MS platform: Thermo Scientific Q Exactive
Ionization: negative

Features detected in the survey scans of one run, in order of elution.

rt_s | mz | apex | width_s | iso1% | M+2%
806 | 208.020 | 1.6e5 | 19 | - | -
806 | 130.040 | 7.2e4 | 49 | - | -
806 | 253.042 | 7.1e4 | 12 | - | -
806 | 191.069 | 6.3e4 | 7 | - | -
806 | 166.036 | 6.2e4 | 14 | - | -
806 | 202.003 | 5.6e4 | 19 | - | -
806 | 159.993 | 5.4e4 | 17 | - | -
806 | 275.024 | 5.3e4 | 13 | - | -
806 | 268.042 | 4.9e4 | 19 | - | -
806 | 219.976 | 4.3e4 | 14 | - | -
806 | 220.996 | 4.2e4 | 62 | - | -
806 | 95.011 | 3.9e4 | 17 | - | -
808 | 104.001 | 2.0e5 | 19 | - | -
808 | 333.059 | 6.8e4 | 7 | 35 | -
808 | 248.013 | 4.0e4 | 19 | - | -
809 | 160.893 | 1.5e5 | 24 | - | -
809 | 231.982 | 8.1e4 | 24 | - | -
809 | 88.004 | 7.1e4 | 318 | - | -
809 | 108.029 | 4.2e4 | 64 | - | -
811 | 162.893 | 2.4e5 | 19 | - | -
811 | 240.871 | 2.2e5 | 17 | - | -
811 | 90.971 | 2.2e5 | 47 | - | -
811 | 300.193 | 1.8e5 | 17 | 19 | -
811 | 238.870 | 1.8e5 | 16 | - | -
811 | 237.871 | 1.5e5 | 19 | - | -
811 | 159.894 | 1.5e5 | 13 | - | -
811 | 156.895 | 1.4e5 | 20 | - | -
811 | 164.895 | 8.4e4 | 22 | - | -
811 | 236.871 | 8.3e4 | 32 | - | -
811 | 239.871 | 8.1e4 | 20 | - | -
811 | 158.893 | 8.0e4 | 20 | - | -
811 | 188.018 | 7.4e4 | 22 | - | -
811 | 159.015 | 6.2e4 | 122 | - | -
811 | 145.070 | 5.5e4 | 60 | - | -
812 | 242.080 | 3.5e5 | 7 | - | -
812 | 132.982 | 2.5e5 | 112 | - | -
812 | 234.872 | 1.3e5 | 33 | - | -
812 | 171.006 | 8.4e4 | 7 | - | -
812 | 242.873 | 7.7e4 | 32 | - | -
812 | 92.975 | 7.4e4 | 110 | - | -
812 | 318.096 | 4.3e4 | 7 | - | -
814 | 161.894 | 8.8e4 | 24 | - | -
814 | 159.085 | 8.3e4 | 78 | - | -
814 | 194.819 | 8.2e4 | 13 | - | -
814 | 159.971 | 7.1e4 | 22 | - | -
815 | 114.934 | 4.5e5 | 14 | - | -
815 | 118.927 | 2.3e5 | 16 | - | -
815 | 314.931 | 9.9e4 | 30 | - | -
815 | 359.125 | 4.9e4 | 24 | - | -
815 | 132.030 | 4.4e4 | 39 | - | -
815 | 350.861 | 4.4e4 | 24 | - | -
818 | 407.090 | 2.0e5 | 11 | - | -
818 | 116.969 | 1.1e5 | 13 | - | -
819 | 194.994 | 6.7e4 | 14 | - | -
819 | 130.135 | 6.6e4 | 19 | - | -
819 | 226.103 | 6.2e4 | 123 | - | -
822 | 194.819 | 5.6e4 | 33 | - | -
825 | 280.043 | 7.6e4 | 14 | - | -
825 | 303.998 | 6.6e4 | 39 | - | -
827 | 300.991 | 1.2e5 | 32 | - | -
827 | 343.002 | 9.5e4 | 33 | - | -
827 | 366.963 | 7.2e4 | 33 | - | -
827 | 544.986 | 6.6e4 | 13 | - | -
827 | 307.008 | 5.2e4 | 36 | - | -
827 | 276.973 | 4.8e4 | 23 | - | -
828 | 523.004 | 7.4e4 | 14 | - | -
828 | 95.010 | 7.2e4 | 27 | - | -
829 | 278.981 | 2.4e5 | 9 | - | -
829 | 354.958 | 2.1e5 | 23 | 8 | 47
829 | 120.012 | 2.0e5 | 23 | - | -
829 | 284.099 | 1.6e5 | 9 | - | -
829 | 286.177 | 1.4e5 | 12 | - | -
829 | 215.033 | 1.1e5 | 7 | - | -
829 | 125.024 | 1.0e5 | 9 | - | -
829 | 261.059 | 9.8e4 | 9 | - | -
829 | 298.114 | 8.6e4 | 9 | - | -
829 | 501.022 | 7.0e4 | 16 | - | -
829 | 99.009 | 6.9e4 | 25 | - | -
829 | 86.025 | 6.8e4 | 152 | - | -
829 | 283.030 | 5.9e4 | 10 | - | -
829 | 151.985 | 5.7e4 | 20 | - | -
829 | 201.038 | 5.4e4 | 9 | - | -
829 | 165.050 | 4.8e4 | 217 | - | -
831 | 240.016 | 7.5e4 | 22 | - | -
832 | 238.900 | 4.8e4 | 20 | - | -
832 | 97.029 | 4.1e4 | 26 | - | -
835 | 229.094 | 3.7e5 | 12 | - | -
835 | 615.155 | 8.6e4 | 12 | - | -
835 | 458.192 | 8.6e4 | 12 | - | -
835 | 593.173 | 7.8e4 | 10 | - | -
835 | 238.898 | 6.2e4 | 25 | - | -
835 | 471.085 | 6.0e4 | 12 | - | -
835 | 418.149 | 4.7e4 | 10 | - | -
835 | 453.075 | 4.2e4 | 10 | - | -
835 | 355.154 | 3.9e4 | 10 | - | -
837 | 352.146 | 3.1e5 | 12 | - | -
837 | 415.142 | 2.4e5 | 10 | - | -
837 | 96.977 | 1.8e5 | 26 | - | -
837 | 412.167 | 1.6e5 | 10 | - | -
837 | 389.126 | 1.5e5 | 12 | - | -
837 | 375.131 | 6.4e4 | 13 | - | -
837 | 495.174 | 5.3e4 | 12 | - | -
837 | 391.123 | 5.0e4 | 10 | - | -
837 | 251.076 | 4.8e4 | 12 | - | -
838 | 335.139 | 1.4e5 | 10 | - | -
838 | 472.207 | 5.7e4 | 10 | - | -
838 | 311.097 | 4.3e4 | 12 | - | -
840 | 435.152 | 1.4e5 | 12 | - | -
844 | 208.935 | 4.9e4 | 85 | - | -
845 | 95.010 | 9.3e4 | 20 | - | -
845 | 141.071 | 8.3e4 | 22 | - | -
845 | 116.035 | 4.6e4 | 59 | - | -
850 | 94.951 | 9.8e4 | 10 | - | -
850 | 140.963 | 8.4e4 | 9 | - | -
853 | 121.014 | 7.3e4 | 54 | - | -
856 | 130.135 | 4.3e4 | 12 | - | -
857 | 156.998 | 9.2e4 | 55 | - | -
860 | 106.041 | 2.9e5 | 70 | - | -
860 | 107.036 | 4.7e4 | 45 | - | -
861 | 174.955 | 7.6e4 | 56 | - | -
863 | 313.172 | 2.6e5 | 13 | 7 | -
870 | 244.130 | 1.4e5 | 12 | - | -
872 | 94.951 | 1.0e5 | 52 | - | -
872 | 140.964 | 8.5e4 | 38 | - | -
875 | 95.010 | 1.0e5 | 34 | - | -
875 | 141.071 | 8.6e4 | 34 | - | -
878 | 130.135 | 3.9e4 | 16 | - | -
879 | 137.028 | 4.0e4 | 158 | - | -
882 | 130.040 | 4.5e4 | 49 | - | -
884 | 156.944 | 4.8e4 | 82 | - | -
885 | 232.979 | 1.5e5 | 112 | - | -
887 | 155.947 | 8.2e4 | 88 | - | -
888 | 156.999 | 9.3e4 | 13 | - | -
891 | 341.178 | 1.4e5 | 20 | - | -
891 | 173.957 | 1.4e5 | 107 | - | -
892 | 95.010 | 9.3e4 | 18 | - | -
894 | 140.963 | 8.5e4 | 25 | - | -
895 | 196.994 | 2.3e5 | 124 | - | -
895 | 120.020 | 6.4e4 | 206 | - | -
897 | 176.984 | 1.2e5 | 122 | - | -
898 | 156.998 | 9.7e4 | 18 | - | -
898 | 174.955 | 7.9e4 | 56 | - | -
898 | 340.924 | 4.3e4 | 90 | - | -
898 | 280.957 | 4.2e4 | 110 | - | -
900 | 313.172 | 2.2e5 | 20 | 9 | -
903 | 95.010 | 1.0e5 | 11 | - | -
904 | 232.925 | 1.4e5 | 89 | - | -
904 | 144.975 | 6.6e4 | 117 | - | -
904 | 336.899 | 4.4e4 | 97 | - | -
904 | 116.035 | 3.8e4 | 4 | - | -
905 | 76.970 | 4.6e5 | 86 | - | -
906 | 95.011 | 9.1e4 | 24 | - | -
906 | 94.951 | 1.1e5 | 9 | - | -
908 | 100.986 | 1.3e5 | 124 | - | -
908 | 95.010 | 1.1e5 | 5 | - | -
908 | 198.954 | 7.1e4 | 114 | - | -
908 | 121.014 | 6.9e4 | 41 | - | -
909 | 276.932 | 4.7e4 | 104 | - | -
910 | 156.998 | 9.4e4 | 4 | - | -
910 | 116.035 | 4.0e4 | 6 | - | -
912 | 134.973 | 6.5e4 | 106 | - | -
912 | 194.940 | 4.4e4 | 107 | - | -
914 | 156.998 | 8.7e4 | 5 | - | -
914 | 254.961 | 5.0e4 | 105 | - | -
914 | 116.035 | 3.9e4 | 3 | - | -
918 | 121.014 | 5.9e4 | 6 | - | -
920 | 156.998 | 9.2e4 | 4 | - | -
920 | 76.970 | 4.6e5 | 48 | - | -
922 | 96.985 | 6.0e4 | 154 | - | -
925 | 121.014 | 6.1e4 | 28 | - | -
927 | 156.998 | 9.1e4 | 45 | - | -
930 | 270.943 | 8.0e4 | 107 | - | -
931 | 188.939 | 9.7e4 | 111 | - | -
933 | 162.960 | 1.8e5 | 109 | - | -
933 | 246.981 | 1.2e5 | 110 | - | -
934 | 228.932 | 1.3e5 | 105 | - | -
936 | 101.981 | 8.7e4 | 46 | - | -
938 | 181.009 | 3.2e5 | 159 | - | -
938 | 123.989 | 4.5e4 | 50 | - | -
938 | 145.971 | 5.5e4 | 46 | - | -
938 | 99.009 | 4.1e4 | 16 | - | -
940 | 204.971 | 2.3e5 | 112 | - | -
940 | 140.964 | 9.8e4 | 13 | - | -
940 | 286.974 | 5.9e4 | 91 | - | -
942 | 141.070 | 9.9e4 | 10 | - | -
943 | 143.991 | 1.7e5 | 47 | - | -
943 | 223.020 | 1.2e5 | 164 | - | -
944 | 140.963 | 8.1e4 | 9 | - | -
944 | 94.951 | 6.6e4 | 9 | - | -
949 | 121.014 | 4.5e4 | 6 | - | -
952 | 114.936 | 6.6e4 | 240 | - | -
952 | 130.040 | 4.1e4 | 11 | - | -
953 | 282.958 | 8.1e4 | 24 | - | -
953 | 116.035 | 5.3e4 | 27 | - | -
955 | 141.071 | 8.6e4 | 11 | - | -
955 | 95.010 | 7.6e4 | 9 | - | -
955 | 130.135 | 4.3e4 | 26 | - | -
956 | 313.931 | 1.2e5 | 58 | - | -
956 | 96.976 | 1.1e5 | 137 | - | -
956 | 98.972 | 8.9e4 | 38 | - | -
